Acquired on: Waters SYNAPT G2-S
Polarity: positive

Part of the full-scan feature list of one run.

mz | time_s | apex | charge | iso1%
182.092 | 524 | 5.5e2 | - | -
338.144 | 525 | 2.0e3 | 1 | 26
342.118 | 525 | 1.6e3 | - | -
228.097 | 525 | 1.4e3 | - | -
237.160 | 525 | 1.1e3 | - | -
270.064 | 525 | 7.4e2 | - | -
268.138 | 525 | 7.0e2 | - | -
527.196 | 525 | 6.7e2 | - | -
326.115 | 525 | 5.9e2 | - | -
364.206 | 525 | 4.7e2 | - | -
610.281 | 526 | 1.1e3 | 1 | 40
310.103 | 526 | 1.0e3 | - | -
255.103 | 526 | 9.4e2 | - | -
384.091 | 526 | 8.8e2 | - | -
543.241 | 526 | 8.7e2 | 1 | 31
545.131 | 526 | 8.3e2 | - | -
553.260 | 526 | 6.7e2 | - | -
284.161 | 526 | 6.6e2 | - | -
208.061 | 526 | 6.3e2 | - | -
184.060 | 526 | 6.1e2 | - | -
395.183 | 526 | 5.8e2 | - | -
213.016 | 526 | 5.1e2 | - | -
292.157 | 526 | 5.0e2 | - | -
290.097 | 526 | 4.6e2 | - | -
275.134 | 527 | 8.8e2 | - | -
258.108 | 527 | 7.7e2 | - | -
273.144 | 527 | 7.4e2 | - | -
382.197 | 527 | 4.5e2 | - | -
352.161 | 528 | 1.6e3 | - | -
138.055 | 528 | 7.7e2 | - | -
353.157 | 528 | 6.9e2 | - | -
256.091 | 528 | 6.6e2 | - | -
358.163 | 528 | 6.1e2 | - | -
298.103 | 528 | 5.7e2 | - | -
288.166 | 528 | 4.5e2 | - | -
274.103 | 529 | 2.2e3 | 1 | 21
231.097 | 529 | 1.5e3 | 1 | 21
289.150 | 529 | 8.7e2 | - | -
379.181 | 529 | 7.5e2 | - | -
236.149 | 529 | 7.3e2 | - | -
238.157 | 529 | 5.7e2 | - | -
475.177 | 529 | 4.5e2 | - | -
217.082 | 530 | 2.0e3 | - | -
514.081 | 530 | 1.2e3 | - | -
235.093 | 530 | 8.5e2 | - | -
262.103 | 530 | 7.7e2 | - | -
173.056 | 530 | 7.0e2 | - | -
244.091 | 530 | 6.6e2 | - | -
198.087 | 530 | 6.1e2 | - | -
284.084 | 530 | 6.1e2 | - | -
238.154 | 530 | 5.7e2 | - | -
344.125 | 530 | 5.6e2 | - | -
739.261 | 530 | 5.3e2 | - | -
482.194 | 530 | 5.3e2 | - | -
487.154 | 530 | 5.2e2 | - | -
407.227 | 530 | 5.1e2 | - | -
275.160 | 530 | 5.0e2 | - | -
225.123 | 531 | 9.3e2 | - | -
504.190 | 531 | 8.9e2 | - | -
686.208 | 531 | 6.4e2 | - | -
228.169 | 531 | 5.6e2 | - | -
322.148 | 531 | 5.4e2 | - | -
347.156 | 531 | 5.4e2 | - | -
295.149 | 532 | 2.0e3 | - | -
253.093 | 532 | 1.2e3 | - | -
496.128 | 532 | 1.1e3 | - | -
342.139 | 532 | 8.4e2 | - | -
213.048 | 532 | 6.0e2 | - | -
303.071 | 532 | 5.5e2 | - | -
133.097 | 534 | 2.5e3 | - | -
254.150 | 534 | 1.8e3 | 1 | 15
158.092 | 534 | 1.4e3 | - | -
254.076 | 534 | 1.3e3 | - | -
115.086 | 534 | 1.2e3 | - | -
745.200 | 534 | 1.1e3 | - | -
566.300 | 534 | 9.2e2 | 2 | 54
127.039 | 534 | 8.7e2 | - | -
122.027 | 534 | 8.5e2 | - | -
195.025 | 534 | 7.2e2 | - | -
120.011 | 534 | 7.0e2 | - | -
348.070 | 534 | 6.5e2 | - | -
156.077 | 534 | 6.3e2 | - | -
228.171 | 534 | 6.0e2 | - | -
259.141 | 534 | 5.5e2 | - | -
451.166 | 534 | 4.5e2 | - | -
343.123 | 535 | 2.2e3 | - | -
145.049 | 535 | 1.8e3 | - | -
278.123 | 535 | 1.7e3 | - | -
114.066 | 535 | 1.3e3 | - | -
256.093 | 535 | 9.0e2 | - | -
568.148 | 535 | 7.7e2 | 1 | 32
225.087 | 535 | 7.1e2 | - | -
242.077 | 535 | 6.2e2 | - | -
184.097 | 535 | 5.7e2 | - | -
395.059 | 535 | 5.0e2 | - | -
505.175 | 535 | 4.5e2 | - | -
522.201 | 536 | 1.1e3 | 1 | 30
278.087 | 536 | 1.1e3 | - | -
354.140 | 536 | 1.0e3 | 1 | 26
321.081 | 536 | 9.6e2 | - | -
480.133 | 536 | 7.4e2 | - | -
146.045 | 536 | 6.5e2 | - | -
283.128 | 536 | 4.6e2 | - | -
374.128 | 537 | 1.7e3 | - | -
515.142 | 537 | 1.5e3 | - | -
760.208 | 538 | 6.5e2 | - | -
193.034 | 538 | 5.2e2 | - | -
364.063 | 539 | 1.4e3 | - | -
228.072 | 539 | 7.4e2 | - | -
698.021 | 539 | 6.2e2 | 1 | 42
190.047 | 539 | 6.1e2 | - | -
728.922 | 539 | 5.7e2 | - | -
250.016 | 539 | 5.7e2 | - | -
711.989 | 539 | 5.2e2 | - | -
813.012 | 539 | 5.0e2 | - | -
597.957 | 539 | 4.5e2 | - | -
133.028 | 540 | 2.5e3 | - | -
575.975 | 540 | 9.3e2 | - | -
690.968 | 540 | 9.0e2 | - | -
712.952 | 540 | 7.6e2 | - | -
460.981 | 540 | 7.3e2 | - | -
650.996 | 540 | 6.8e2 | 1 | 47
767.980 | 540 | 5.5e2 | - | -
826.982 | 540 | 5.4e2 | - | -
426.062 | 540 | 4.8e2 | - | -
230.995 | 541 | 8.7e2 | - | -
765.995 | 541 | 6.5e2 | 1 | 68
708.493 | 541 | 5.8e2 | - | -
536.005 | 541 | 5.4e2 | 1 | 49
613.934 | 541 | 5.3e2 | - | -
836.236 | 541 | 4.6e2 | - | -
761.225 | 542 | 7.9e2 | - | -
375.223 | 542 | 7.5e2 | - | -
823.489 | 543 | 5.0e2 | - | -
712.944 | 543 | 4.6e2 | - | -
660.962 | 544 | 5.0e2 | - | -
295.149 | 545 | 2.2e3 | 1 | 20
259.129 | 545 | 8.9e2 | - | -
834.238 | 546 | 1.5e3 | 1 | 57
566.301 | 547 | 1.7e3 | 2 | 44
173.021 | 547 | 1.0e3 | - | -
363.166 | 547 | 1.0e3 | - | -
190.047 | 547 | 6.0e2 | - | -
209.059 | 547 | 5.3e2 | - | -
301.176 | 547 | 4.8e2 | - | -
262.139 | 549 | 8.4e2 | - | -
120.011 | 549 | 6.2e2 | - | -
195.003 | 549 | 5.6e2 | - | -
759.233 | 550 | 8.4e2 | - | -
259.141 | 550 | 4.8e2 | - | -
261.036 | 550 | 4.7e2 | - | -
130.050 | 551 | 1.8e3 | - | -
335.073 | 551 | 1.8e3 | - | -
203.066 | 551 | 1.8e3 | - | -
221.077 | 551 | 1.5e3 | - | -
192.050 | 551 | 5.8e2 | - | -
610.177 | 551 | 5.0e2 | - | -
175.072 | 551 | 5.0e2 | - | -
106.050 | 552 | 7.1e2 | - | -
243.059 | 552 | 5.3e2 | - | -
186.039 | 552 | 5.0e2 | - | -
408.051 | 554 | 8.2e2 | - | -
233.149 | 554 | 4.8e2 | - | -
472.155 | 555 | 8.6e2 | - | -
248.088 | 555 | 7.2e2 | - | -
283.128 | 555 | 6.8e2 | - | -
260.087 | 556 | 2.1e3 | - | -
279.154 | 556 | 1.4e3 | 1 | 13
527.158 | 556 | 9.8e2 | - | -
533.218 | 556 | 8.8e2 | - | -
426.063 | 556 | 8.2e2 | - | -
328.125 | 556 | 8.0e2 | - | -
337.170 | 556 | 7.9e2 | - | -
114.066 | 556 | 7.6e2 | - | -
279.094 | 556 | 5.9e2 | - | -
227.111 | 556 | 5.6e2 | - | -
611.183 | 556 | 5.6e2 | - | -
211.071 | 556 | 5.0e2 | - | -
298.097 | 557 | 2.1e3 | - | -
332.145 | 557 | 1.9e3 | - | -
136.062 | 557 | 1.1e3 | - | -
289.151 | 557 | 9.2e2 | 1 | 22
236.149 | 557 | 8.4e2 | - | -
543.130 | 557 | 7.5e2 | - | -
230.077 | 557 | 5.8e2 | - | -
128.071 | 557 | 5.3e2 | - | -
253.154 | 557 | 5.0e2 | - | -
238.154 | 557 | 4.9e2 | - | -
358.135 | 557 | 4.4e2 | - | -
279.686 | 558 | 2.4e3 | 2 | 45
255.134 | 558 | 2.2e3 | 1 | 14
275.159 | 558 | 9.0e2 | - | -
110.060 | 558 | 6.0e2 | - | -
835.229 | 558 | 4.4e2 | - | -
287.135 | 559 | 2.4e3 | 1 | 17
315.084 | 559 | 5.9e2 | - | -
204.086 | 559 | 5.3e2 | - | -
381.149 | 559 | 5.0e2 | - | -
242.078 | 559 | 4.9e2 | - | -
557.147 | 559 | 4.5e2 | - | -
